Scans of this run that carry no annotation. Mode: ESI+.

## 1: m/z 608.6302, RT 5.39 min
110.070 | 1000; 129.099 | 990; 156.074 | 535; 213.082 | 444; 286.137 | 430
209.099 | 402; 248.152 | 353; 120.077 | 327; 457.154 | 311; 330.159 | 293
446.254 | 287; 214.090 | 265; 201.082 | 263; 212.101 | 257; 467.221 | 255
173.126 | 246; 466.189 | 242; 362.173 | 236; 183.146 | 222; 226.098 | 222
596.259 | 222; 226.154 | 220

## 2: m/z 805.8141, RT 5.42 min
136.077 | 1000; 159.093 | 543; 129.103 | 369; 110.072 | 268; 130.066 | 220
169.135 | 175; 226.157 | 162; 251.106 | 159; 312.159 | 148; 201.126 | 132
186.125 | 127; 137.080 | 122; 173.130 | 118; 197.130 | 115; 245.079 | 107
132.082 | 102; 235.147 | 100; 185.166 | 99; 157.062 | 90; 291.170 | 87
625.341 | 87; 258.111 | 86

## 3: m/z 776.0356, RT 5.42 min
136.077 | 1000; 159.093 | 491; 129.104 | 344; 110.072 | 234; 130.066 | 233
169.135 | 201; 251.106 | 156; 186.125 | 149; 312.160 | 142; 201.126 | 124
226.156 | 117; 137.080 | 108; 185.166 | 104; 173.130 | 103; 132.083 | 99
197.131 | 91; 291.170 | 88; 235.146 | 87; 217.083 | 86; 581.836 | 83
339.242 | 83; 119.050 | 80

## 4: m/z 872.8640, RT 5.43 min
136.074 | 1000; 159.090 | 428; 129.101 | 405; 312.153 | 212; 251.100 | 187
110.070 | 182; 186.123 | 180; 169.132 | 173; 130.064 | 159; 201.122 | 141
291.163 | 141; 226.153 | 137; 581.821 | 107; 137.078 | 102; 155.080 | 101
235.142 | 99; 157.058 | 97; 366.126 | 97; 245.075 | 91; 187.141 | 78
634.336 | 78; 185.163 | 78

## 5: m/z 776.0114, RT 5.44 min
136.074 | 1000; 159.090 | 469; 129.100 | 375; 130.063 | 216; 169.131 | 184
110.069 | 163; 251.099 | 143; 226.153 | 137; 312.153 | 133; 201.121 | 130
186.120 | 122; 157.058 | 103; 291.163 | 99; 173.127 | 99; 132.079 | 95
197.128 | 93; 213.084 | 90; 245.074 | 90; 235.142 | 82; 634.330 | 78
101.070 | 78; 185.162 | 77

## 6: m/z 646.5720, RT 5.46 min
136.074 | 1000; 120.079 | 675; 110.070 | 554; 446.259 | 500; 248.159 | 445
622.292 | 409; 266.122 | 339; 209.100 | 281; 337.195 | 240; 147.111 | 231
365.189 | 221; 129.101 | 220; 349.205 | 219; 379.184 | 215; 230.147 | 207
130.085 | 201; 102.054 | 197; 436.226 | 194; 493.248 | 189; 181.100 | 183
282.143 | 173; 173.091 | 171

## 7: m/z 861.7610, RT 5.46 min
110.069 | 1000; 120.079 | 929; 861.760 | 925; 248.158 | 897; 337.195 | 864
436.227 | 813; 446.258 | 796; 365.190 | 796; 136.073 | 738; 129.101 | 732
147.112 | 484; 181.104 | 453; 209.100 | 422; 266.123 | 401; 157.096 | 400
171.109 | 362; 447.260 | 356; 130.084 | 333; 159.090 | 328; 408.233 | 328
349.203 | 322; 164.118 | 311

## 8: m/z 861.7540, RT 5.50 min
136.073 | 1000; 129.100 | 881; 446.253 | 840; 110.069 | 820; 365.188 | 775
120.079 | 652; 209.098 | 533; 436.225 | 533; 248.157 | 453; 861.756 | 405
337.193 | 396; 181.104 | 390; 282.143 | 384; 199.106 | 345; 228.133 | 342
300.150 | 341; 169.133 | 319; 157.096 | 303; 447.257 | 285; 260.083 | 283
470.235 | 281; 147.108 | 274

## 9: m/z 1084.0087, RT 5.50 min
242.108 | 1000; 341.178 | 341; 129.099 | 328; 541.255 | 259; 358.166 | 224
201.119 | 209; 470.221 | 205; 911.439 | 203; 136.075 | 189; 185.089 | 188
207.112 | 180; 593.312 | 180; 612.287 | 180; 471.221 | 172; 159.091 | 161
613.283 | 160; 120.078 | 156; 356.149 | 152; 110.068 | 148; 692.334 | 147
910.927 | 147; 235.103 | 142

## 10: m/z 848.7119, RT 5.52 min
129.100 | 1000; 136.073 | 793; 187.142 | 471; 110.068 | 456; 120.078 | 392
159.087 | 339; 185.087 | 290; 229.112 | 279; 260.102 | 276; 213.081 | 264
197.126 | 258; 187.104 | 253; 215.134 | 246; 743.428 | 241; 201.118 | 236
361.693 | 236; 209.089 | 233; 130.061 | 225; 245.072 | 225; 312.152 | 225
240.128 | 224; 698.396 | 224

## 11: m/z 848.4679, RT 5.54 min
129.101 | 1000; 136.074 | 572; 120.080 | 384; 110.071 | 286; 183.114 | 261
169.133 | 258; 173.129 | 257; 260.104 | 253; 226.114 | 235; 185.091 | 230
240.131 | 220; 328.194 | 215; 171.111 | 195; 201.121 | 193; 228.134 | 191
358.155 | 187; 541.308 | 187; 430.142 | 185; 127.084 | 180; 130.065 | 179
259.095 | 179; 209.102 | 178

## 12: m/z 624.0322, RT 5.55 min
622.029 | 1000; 540.005 | 113; 477.988 | 53; 558.015 | 40; 393.970 | 32
475.992 | 30; 455.986 | 26; 413.975 | 26; 624.033 | 23; 415.971 | 23
331.953 | 21; 351.960 | 17; 541.009 | 17; 289.941 | 12; 353.953 | 10

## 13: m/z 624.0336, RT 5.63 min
622.029 | 1000; 540.004 | 122; 477.988 | 49; 558.015 | 43; 393.970 | 37
475.991 | 34; 455.986 | 30; 624.033 | 28; 415.970 | 28; 541.006 | 19
413.974 | 19; 351.958 | 16; 289.941 | 16; 331.952 | 15; 329.955 | 13
291.936 | 10; 457.986 | 10; 269.934 | 10

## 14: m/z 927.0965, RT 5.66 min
430.143 | 1000; 129.100 | 845; 172.059 | 703; 543.227 | 611; 614.267 | 596
301.101 | 594; 120.079 | 548; 102.054 | 492; 685.302 | 396; 372.183 | 393
213.084 | 385; 231.092 | 381; 183.113 | 370; 110.072 | 366; 136.072 | 364
226.152 | 345; 226.118 | 343; 343.209 | 337; 259.092 | 324; 217.081 | 301
230.115 | 293; 314.176 | 289

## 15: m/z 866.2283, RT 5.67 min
129.101 | 1000; 136.074 | 838; 201.122 | 447; 120.080 | 435; 110.069 | 385
121.083 | 337; 391.228 | 335; 115.088 | 328; 169.130 | 312; 126.055 | 294
129.062 | 282; 258.144 | 280; 167.084 | 278; 159.071 | 267; 718.408 | 267
201.085 | 262; 226.152 | 260; 244.126 | 257; 353.143 | 255; 213.086 | 253
375.114 | 253; 457.227 | 248

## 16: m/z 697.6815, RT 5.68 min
265.116 | 1000; 136.074 | 900; 446.259 | 667; 120.079 | 621; 247.106 | 560
275.102 | 479; 248.158 | 381; 332.122 | 309; 129.102 | 247; 266.120 | 243
220.093 | 228; 181.095 | 214; 147.111 | 196; 102.053 | 195; 202.084 | 182
304.127 | 170; 403.159 | 161; 282.142 | 157; 129.064 | 154; 293.113 | 144
258.108 | 142; 130.086 | 138

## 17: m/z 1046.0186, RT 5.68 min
1046.020 | 1000; 129.100 | 679; 136.073 | 554; 248.155 | 372; 230.150 | 371
446.259 | 325; 169.129 | 318; 300.167 | 248; 249.122 | 236; 447.259 | 221
156.076 | 219; 256.130 | 219; 648.310 | 219; 1006.373 | 208; 393.178 | 206
205.089 | 200; 147.111 | 198; 201.123 | 191; 398.217 | 191; 104.026 | 187
456.233 | 187; 728.433 | 185

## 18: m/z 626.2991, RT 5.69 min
623.031 | 1000; 624.031 | 214; 136.075 | 138; 129.102 | 71; 213.089 | 63
110.070 | 61; 120.078 | 53; 217.079 | 52; 540.005 | 52; 541.011 | 51
622.021 | 49; 202.082 | 47; 215.138 | 46; 231.094 | 46; 189.085 | 45
187.069 | 40; 195.092 | 40; 331.951 | 39; 102.056 | 39; 394.963 | 38
141.101 | 37; 171.079 | 36

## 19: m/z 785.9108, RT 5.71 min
785.910 | 1000; 213.084 | 917; 110.071 | 910; 129.100 | 751; 467.222 | 593
201.121 | 553; 120.082 | 539; 215.137 | 534; 173.127 | 525; 596.267 | 505
187.069 | 424; 330.162 | 424; 136.074 | 414; 231.097 | 404; 709.348 | 366
621.337 | 360; 102.054 | 337; 267.107 | 307; 167.080 | 298; 302.172 | 295
239.114 | 291; 312.157 | 281

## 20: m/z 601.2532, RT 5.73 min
425.221 | 1000; 426.224 | 449; 601.255 | 223; 427.228 | 116; 187.133 | 57
189.088 | 56; 379.215 | 54; 187.100 | 53; 205.107 | 46; 217.080 | 39
129.101 | 36; 425.300 | 35; 110.066 | 34; 596.288 | 33; 209.102 | 33
380.215 | 33; 249.109 | 29; 143.111 | 28; 159.096 | 27; 376.201 | 26
218.124 | 26; 316.118 | 25

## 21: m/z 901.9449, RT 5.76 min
242.112 | 1000; 341.181 | 691; 129.102 | 595; 470.223 | 585; 407.192 | 516
541.259 | 374; 185.090 | 338; 612.297 | 267; 279.101 | 238; 408.201 | 221
313.187 | 219; 357.175 | 209; 821.409 | 208; 342.181 | 206; 242.186 | 205
212.105 | 201; 243.116 | 192; 226.117 | 189; 300.153 | 189; 120.078 | 188
542.262 | 185; 683.338 | 180

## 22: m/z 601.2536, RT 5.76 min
425.219 | 1000; 426.223 | 256; 601.252 | 104; 427.227 | 99; 380.216 | 69
129.101 | 66; 110.071 | 53; 205.107 | 41; 192.082 | 39; 169.101 | 37
211.142 | 33; 203.095 | 33; 379.215 | 32; 426.099 | 30; 165.070 | 29
155.078 | 29; 158.092 | 29; 187.102 | 29; 159.092 | 28; 152.059 | 27
157.135 | 27; 120.080 | 27

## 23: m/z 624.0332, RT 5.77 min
622.029 | 1000; 540.004 | 115; 477.988 | 61; 558.016 | 34; 624.031 | 31
393.969 | 25; 475.992 | 25; 455.986 | 22; 413.973 | 18; 541.007 | 18
415.971 | 17; 351.959 | 17; 331.952 | 14; 289.943 | 13; 457.982 | 12
373.963 | 11

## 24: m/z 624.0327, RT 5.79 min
622.029 | 1000; 540.005 | 131; 558.014 | 57; 477.988 | 54; 475.992 | 29
393.970 | 28; 455.987 | 24; 624.033 | 24; 331.953 | 23; 413.976 | 21
415.972 | 20; 541.008 | 14; 351.960 | 13; 289.942 | 12; 353.953 | 11
395.963 | 10

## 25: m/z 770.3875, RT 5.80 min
129.101 | 1000; 136.073 | 787; 159.090 | 624; 120.080 | 557; 201.121 | 480
155.078 | 451; 110.070 | 446; 143.115 | 428; 133.059 | 423; 228.134 | 416
260.102 | 381; 268.126 | 377; 173.054 | 369; 190.079 | 367; 186.121 | 349
187.143 | 349; 157.131 | 346; 229.114 | 331; 215.099 | 329; 240.134 | 314
286.138 | 290; 183.148 | 289

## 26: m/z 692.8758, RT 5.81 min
129.101 | 1000; 596.267 | 655; 110.071 | 560; 467.222 | 437; 173.126 | 411
267.106 | 389; 232.109 | 365; 213.085 | 330; 201.122 | 328; 692.881 | 307
302.168 | 259; 493.275 | 239; 312.151 | 197; 458.276 | 194; 136.076 | 188
219.132 | 186; 597.271 | 176; 231.094 | 175; 243.135 | 171; 183.148 | 168
528.291 | 167; 570.322 | 163

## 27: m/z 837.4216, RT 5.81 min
242.111 | 1000; 129.101 | 537; 341.178 | 475; 278.150 | 364; 612.292 | 361
470.221 | 338; 541.259 | 311; 185.091 | 292; 136.074 | 288; 313.183 | 245
157.094 | 229; 357.174 | 178; 120.080 | 173; 217.084 | 171; 186.123 | 170
342.180 | 170; 110.069 | 166; 200.138 | 166; 242.182 | 164; 201.121 | 160
763.400 | 160; 230.115 | 150

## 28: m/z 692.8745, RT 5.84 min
129.100 | 1000; 110.069 | 753; 596.264 | 499; 467.223 | 447; 312.155 | 426
120.079 | 415; 231.096 | 391; 232.108 | 359; 183.145 | 350; 219.130 | 318
267.106 | 315; 692.870 | 315; 173.128 | 279; 171.112 | 268; 130.103 | 258
189.087 | 250; 239.101 | 247; 104.051 | 234; 213.086 | 224; 201.122 | 223
284.157 | 223; 173.091 | 220

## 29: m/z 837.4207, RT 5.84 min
129.101 | 1000; 242.111 | 781; 120.079 | 674; 341.178 | 564; 136.074 | 502
229.115 | 489; 612.297 | 411; 278.150 | 377; 470.224 | 340; 313.179 | 333
185.091 | 329; 211.141 | 309; 171.112 | 307; 183.146 | 300; 541.256 | 290
159.088 | 287; 357.174 | 283; 157.094 | 277; 187.102 | 251; 141.100 | 248
169.095 | 241; 240.130 | 224

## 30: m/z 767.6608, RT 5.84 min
129.101 | 1000; 136.072 | 521; 120.080 | 464; 187.140 | 404; 186.122 | 301
143.116 | 270; 215.101 | 266; 181.095 | 259; 200.137 | 247; 187.104 | 245
299.173 | 243; 183.148 | 234; 201.117 | 225; 217.081 | 220; 211.143 | 208
190.086 | 206; 159.086 | 205; 464.741 | 197; 226.119 | 195; 129.066 | 187
521.276 | 187; 130.104 | 186

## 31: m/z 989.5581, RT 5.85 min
129.101 | 1000; 120.080 | 503; 110.069 | 339; 159.089 | 295; 183.150 | 281
243.107 | 277; 173.129 | 275; 143.113 | 273; 240.127 | 273; 138.057 | 260
147.075 | 255; 593.317 | 253; 136.074 | 252; 187.112 | 232; 215.136 | 225
593.817 | 207; 302.141 | 200; 770.407 | 195; 455.214 | 192; 633.299 | 192
314.153 | 190; 282.136 | 180

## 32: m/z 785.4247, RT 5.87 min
129.101 | 1000; 120.079 | 486; 136.073 | 382; 110.070 | 313; 186.121 | 313
201.123 | 231; 200.136 | 213; 169.130 | 210; 159.072 | 186; 171.109 | 178
217.081 | 177; 298.169 | 175; 130.062 | 173; 199.108 | 170; 129.065 | 169
522.272 | 168; 159.091 | 165; 195.109 | 163; 183.149 | 160; 388.253 | 151
185.130 | 142; 216.095 | 142

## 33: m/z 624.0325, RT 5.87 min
622.029 | 1000; 540.004 | 130; 477.988 | 55; 558.014 | 50; 475.992 | 37
455.986 | 35; 393.970 | 33; 624.030 | 27; 415.972 | 22; 331.953 | 17
413.975 | 17; 541.010 | 15; 289.943 | 13; 351.956 | 12; 287.947 | 10
457.986 | 10

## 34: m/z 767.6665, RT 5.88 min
129.101 | 1000; 120.079 | 513; 136.074 | 511; 159.089 | 305; 201.121 | 305
240.133 | 253; 215.136 | 244; 169.132 | 237; 197.126 | 236; 524.273 | 236
597.307 | 233; 316.168 | 231; 733.455 | 223; 213.084 | 219; 173.094 | 204
185.093 | 199; 199.172 | 199; 226.150 | 191; 110.070 | 187; 197.095 | 183
104.053 | 176; 186.123 | 174

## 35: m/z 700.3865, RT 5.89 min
245.076 | 1000; 217.080 | 655; 129.102 | 504; 120.079 | 430; 147.075 | 333
260.158 | 314; 243.131 | 274; 201.119 | 260; 456.279 | 259; 487.200 | 258
358.161 | 254; 173.129 | 196; 246.079 | 196; 187.104 | 177; 136.074 | 170
215.098 | 166; 355.155 | 157; 586.268 | 150; 342.198 | 148; 110.070 | 145
186.127 | 143; 587.286 | 141

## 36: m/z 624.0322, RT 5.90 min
622.028 | 1000; 540.004 | 120; 477.986 | 54; 558.016 | 43; 393.970 | 35
475.993 | 31; 455.986 | 28; 415.969 | 24; 624.034 | 22; 331.951 | 21
541.007 | 19; 413.976 | 17; 351.959 | 14; 289.942 | 12; 457.986 | 11
287.945 | 10; 290.925 | 10

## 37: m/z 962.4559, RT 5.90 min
374.166 | 1000; 110.069 | 761; 120.080 | 697; 129.101 | 640; 242.110 | 601
341.174 | 537; 314.170 | 518; 136.073 | 512; 185.090 | 499; 159.090 | 431
201.122 | 390; 627.306 | 373; 184.106 | 365; 155.080 | 363; 541.257 | 341
227.098 | 331; 357.136 | 311; 169.096 | 303; 240.099 | 301; 244.092 | 288
183.146 | 286; 295.134 | 275

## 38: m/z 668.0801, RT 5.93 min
622.027 | 1000; 129.101 | 247; 209.101 | 211; 120.080 | 178; 213.084 | 160
623.030 | 156; 136.073 | 145; 253.114 | 132; 166.084 | 126; 181.107 | 102
249.120 | 100; 159.091 | 93; 539.998 | 92; 187.104 | 90; 192.075 | 88
110.069 | 86; 201.120 | 83; 173.089 | 82; 186.126 | 80; 477.988 | 79
260.188 | 68; 201.085 | 65

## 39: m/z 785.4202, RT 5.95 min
120.078 | 1000; 129.099 | 856; 136.072 | 710; 159.088 | 677; 227.170 | 410
101.067 | 356; 110.068 | 330; 260.132 | 260; 326.238 | 256; 130.058 | 238
160.092 | 235; 132.076 | 231; 258.137 | 226; 199.179 | 219; 257.190 | 214
213.084 | 211; 234.120 | 209; 226.151 | 200; 362.198 | 192; 171.071 | 189
276.163 | 188; 143.115 | 182

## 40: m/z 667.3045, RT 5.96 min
622.017 | 1000; 120.076 | 230; 129.099 | 211; 623.023 | 181; 209.097 | 136
136.072 | 130; 277.125 | 99; 102.049 | 99; 187.099 | 98; 166.081 | 97
227.094 | 97; 110.068 | 94; 539.998 | 86; 262.121 | 74; 240.091 | 72
159.086 | 71; 181.103 | 67; 192.073 | 67; 253.115 | 66; 226.113 | 65
466.188 | 65; 200.129 | 64

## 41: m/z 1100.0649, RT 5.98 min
129.099 | 1000; 120.078 | 597; 869.477 | 279; 261.118 | 251; 983.522 | 241
718.393 | 230; 110.068 | 220; 868.970 | 218; 186.119 | 211; 201.117 | 157
718.892 | 157; 1032.548 | 145; 221.122 | 138; 231.093 | 137; 918.503 | 137
330.159 | 128; 919.007 | 127; 983.022 | 126; 869.972 | 125; 362.163 | 121
249.116 | 120; 825.455 | 120

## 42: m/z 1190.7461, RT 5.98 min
129.099 | 1000; 120.078 | 441; 983.519 | 229; 868.971 | 226; 869.473 | 225
261.116 | 211; 362.163 | 208; 919.009 | 204; 718.388 | 187; 231.093 | 168
186.119 | 156; 694.340 | 156; 1032.557 | 153; 401.173 | 146; 983.025 | 144
185.159 | 141; 718.894 | 141; 287.167 | 138; 290.092 | 133; 918.507 | 127
984.026 | 126; 229.111 | 125

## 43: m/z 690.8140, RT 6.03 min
159.091 | 1000; 230.075 | 518; 136.075 | 516; 542.235 | 453; 120.079 | 446
357.154 | 374; 303.142 | 364; 104.052 | 352; 110.070 | 352; 171.073 | 320
543.241 | 308; 129.101 | 256; 132.081 | 222; 229.117 | 199; 216.111 | 180
329.160 | 174; 114.051 | 172; 244.105 | 171; 471.199 | 171; 514.298 | 170
358.149 | 169; 215.136 | 161

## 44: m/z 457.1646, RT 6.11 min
238.121 | 1000; 268.132 | 555; 211.111 | 317; 182.095 | 210; 239.123 | 193
181.100 | 131; 210.092 | 125; 167.084 | 114; 269.136 | 112; 250.120 | 81
117.067 | 70; 220.113 | 69; 103.055 | 54; 160.076 | 46; 194.100 | 44
195.116 | 43; 222.098 | 43; 193.102 | 40; 168.085 | 39; 221.110 | 39
183.100 | 35; 212.114 | 34

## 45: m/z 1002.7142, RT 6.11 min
120.079 | 1000; 129.101 | 462; 136.075 | 351; 245.075 | 320; 334.135 | 274
127.086 | 266; 138.053 | 266; 159.090 | 261; 110.071 | 259; 217.079 | 256
245.134 | 214; 165.100 | 203; 171.112 | 203; 262.142 | 199; 213.086 | 190
177.105 | 186; 559.290 | 183; 84.083 | 179; 185.092 | 179; 199.077 | 173
513.234 | 173; 227.097 | 168

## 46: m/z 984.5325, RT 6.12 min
129.101 | 1000; 136.075 | 771; 215.136 | 727; 110.070 | 642; 204.084 | 604
120.079 | 585; 159.089 | 486; 231.099 | 410; 718.903 | 389; 212.137 | 356
416.180 | 337; 130.064 | 333; 243.164 | 318; 132.078 | 311; 718.409 | 309
301.121 | 307; 226.123 | 300; 158.093 | 295; 581.308 | 274; 199.137 | 271
202.087 | 271; 287.174 | 269

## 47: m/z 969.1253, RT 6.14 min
245.076 | 1000; 374.116 | 697; 120.079 | 658; 217.081 | 522; 129.101 | 516
136.075 | 451; 445.154 | 447; 155.079 | 363; 159.090 | 297; 426.235 | 229
928.421 | 226; 258.146 | 216; 258.104 | 211; 546.207 | 211; 110.071 | 204
195.112 | 194; 284.126 | 191; 244.090 | 189; 442.193 | 186; 443.262 | 185
340.112 | 180; 204.086 | 178

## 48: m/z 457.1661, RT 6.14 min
238.120 | 1000; 268.132 | 621; 211.109 | 320; 182.094 | 242; 239.123 | 184
269.133 | 166; 167.084 | 140; 181.097 | 129; 210.089 | 115; 160.071 | 111
208.112 | 98; 182.125 | 94; 250.124 | 93; 220.110 | 90; 130.066 | 79
117.073 | 77; 168.089 | 75; 193.101 | 69; 195.123 | 68; 147.835 | 65
115.062 | 64; 166.079 | 64

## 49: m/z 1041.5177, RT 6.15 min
120.078 | 1000; 129.102 | 889; 159.090 | 724; 200.100 | 626; 201.085 | 577
282.145 | 397; 511.252 | 365; 204.085 | 363; 261.123 | 357; 136.074 | 350
249.121 | 346; 300.156 | 344; 200.135 | 342; 183.110 | 325; 529.267 | 297
215.139 | 284; 430.193 | 284; 186.075 | 282; 168.062 | 278; 568.277 | 276
271.141 | 273; 527.252 | 265

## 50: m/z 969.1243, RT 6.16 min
129.101 | 1000; 374.119 | 914; 120.079 | 755; 136.074 | 632; 217.082 | 608
245.076 | 451; 110.070 | 431; 611.850 | 367; 261.121 | 343; 227.065 | 323
226.117 | 315; 186.072 | 313; 103.057 | 285; 204.085 | 263; 168.068 | 256
159.088 | 250; 351.203 | 241; 130.047 | 239; 284.206 | 231; 224.105 | 224
230.148 | 224; 445.147 | 224

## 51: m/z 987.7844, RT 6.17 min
129.100 | 1000; 120.080 | 727; 136.073 | 471; 189.128 | 290; 354.172 | 284
285.159 | 275; 159.090 | 259; 226.118 | 259; 283.179 | 259; 204.087 | 244
169.097 | 222; 566.339 | 216; 593.813 | 216; 149.065 | 215; 173.129 | 209
313.187 | 207; 104.052 | 196; 160.093 | 193; 167.117 | 186; 725.930 | 186
185.165 | 182; 216.094 | 182

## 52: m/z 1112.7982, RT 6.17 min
129.101 | 1000; 201.086 | 915; 440.214 | 518; 341.145 | 480; 136.074 | 430
430.209 | 399; 639.310 | 392; 458.221 | 390; 204.083 | 368; 228.136 | 356
257.122 | 354; 200.104 | 342; 138.055 | 335; 300.156 | 333; 419.185 | 323
369.173 | 321; 271.140 | 311; 359.154 | 306; 568.264 | 299; 119.049 | 297
132.082 | 294; 252.133 | 290

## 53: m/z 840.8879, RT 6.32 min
129.101 | 1000; 120.080 | 578; 718.403 | 423; 136.074 | 294; 110.070 | 249
159.089 | 226; 718.909 | 217; 186.122 | 195; 201.123 | 183; 283.139 | 160
611.851 | 140; 143.116 | 134; 187.105 | 133; 167.078 | 127; 240.131 | 116
171.112 | 112; 226.117 | 111; 199.071 | 109; 130.064 | 105; 101.071 | 101
185.160 | 101; 217.084 | 100

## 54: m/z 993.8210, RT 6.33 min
120.080 | 1000; 129.101 | 850; 187.107 | 379; 228.168 | 325; 136.074 | 320
231.170 | 306; 244.095 | 284; 215.138 | 267; 233.162 | 252; 261.158 | 227
159.091 | 216; 326.137 | 191; 169.095 | 185; 110.070 | 183; 173.127 | 174
215.103 | 174; 216.099 | 174; 243.132 | 174; 183.149 | 170; 201.120 | 169
228.135 | 168; 301.147 | 164

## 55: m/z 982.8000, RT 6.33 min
129.101 | 1000; 120.080 | 528; 136.075 | 509; 159.090 | 363; 110.071 | 241
183.145 | 206; 213.092 | 191; 101.070 | 190; 199.104 | 188; 186.126 | 181
237.134 | 162; 354.177 | 155; 213.158 | 153; 316.166 | 148; 651.340 | 146
718.919 | 143; 185.131 | 142; 229.114 | 142; 414.236 | 138; 721.411 | 131
231.103 | 130; 185.087 | 129

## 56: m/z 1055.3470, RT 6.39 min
129.101 | 1000; 120.078 | 754; 201.124 | 256; 136.074 | 246; 240.132 | 207
187.103 | 205; 695.367 | 198; 356.229 | 197; 228.166 | 184; 390.206 | 181
282.143 | 177; 216.097 | 172; 215.103 | 170; 173.087 | 165; 185.053 | 165
288.117 | 165; 234.162 | 160; 183.108 | 159; 243.131 | 154; 229.115 | 150
326.132 | 150; 261.120 | 149

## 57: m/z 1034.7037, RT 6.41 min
129.100 | 1000; 159.089 | 588; 120.081 | 474; 226.114 | 457; 240.132 | 399
215.137 | 350; 136.076 | 347; 471.253 | 339; 110.071 | 326; 114.057 | 320
925.430 | 303; 489.253 | 299; 155.081 | 280; 187.143 | 270; 229.114 | 264
256.164 | 256; 567.273 | 256; 270.104 | 244; 244.093 | 243; 167.079 | 241
171.109 | 241; 242.151 | 241

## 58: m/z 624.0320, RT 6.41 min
622.029 | 1000; 540.005 | 135; 558.014 | 56; 477.988 | 53; 624.033 | 34
393.970 | 31; 475.992 | 30; 413.976 | 29; 455.987 | 29; 415.971 | 25
541.006 | 24; 351.958 | 18; 289.942 | 17; 331.952 | 16; 457.983 | 15
395.965 | 11; 269.935 | 11

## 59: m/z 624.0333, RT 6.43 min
622.029 | 1000; 540.005 | 132; 477.988 | 44; 558.015 | 37; 393.968 | 30
475.994 | 27; 413.975 | 25; 455.987 | 23; 415.971 | 20; 541.007 | 19
624.034 | 19; 331.951 | 16; 351.959 | 12; 290.929 | 11

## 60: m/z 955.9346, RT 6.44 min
129.101 | 1000; 120.080 | 677; 237.132 | 590; 136.074 | 523; 159.090 | 371
240.134 | 340; 578.307 | 313; 451.266 | 311; 213.086 | 309; 186.122 | 296
718.408 | 292; 718.905 | 279; 226.154 | 245; 350.216 | 241; 171.111 | 239
220.108 | 235; 471.329 | 229; 110.071 | 216; 101.070 | 213; 244.091 | 213
201.121 | 211; 258.140 | 211

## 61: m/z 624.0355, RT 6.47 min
622.030 | 1000; 540.005 | 141; 477.988 | 56; 558.016 | 46; 393.969 | 42
455.985 | 31; 475.992 | 27; 624.034 | 24; 331.951 | 22; 415.970 | 20
541.006 | 18; 413.976 | 17; 351.959 | 17; 269.934 | 11; 373.963 | 10
125.991 | 10

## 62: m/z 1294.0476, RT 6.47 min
129.101 | 1000; 226.118 | 548; 216.095 | 459; 120.081 | 419; 130.104 | 389
159.089 | 365; 136.076 | 361; 340.153 | 325; 347.096 | 312; 229.118 | 300
244.130 | 286; 115.085 | 281; 261.155 | 279; 132.080 | 276; 167.079 | 269
345.145 | 267; 725.323 | 267; 356.229 | 260; 553.316 | 258; 186.072 | 255
241.077 | 255; 130.059 | 244

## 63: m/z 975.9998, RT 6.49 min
129.101 | 1000; 136.075 | 240; 110.070 | 214; 120.080 | 213; 102.054 | 199
146.064 | 175; 240.133 | 162; 201.121 | 150; 229.117 | 124; 200.140 | 120
159.086 | 119; 104.053 | 116; 213.087 | 114; 260.108 | 105; 242.186 | 104
217.080 | 103; 240.097 | 103; 216.093 | 102; 226.114 | 102; 215.138 | 102
130.105 | 101; 212.097 | 101

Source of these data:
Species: Homo sapiens
Instrument: maXis
Material: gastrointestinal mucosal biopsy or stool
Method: aqueous extract, maXis
Data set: Human dataset
MassIVE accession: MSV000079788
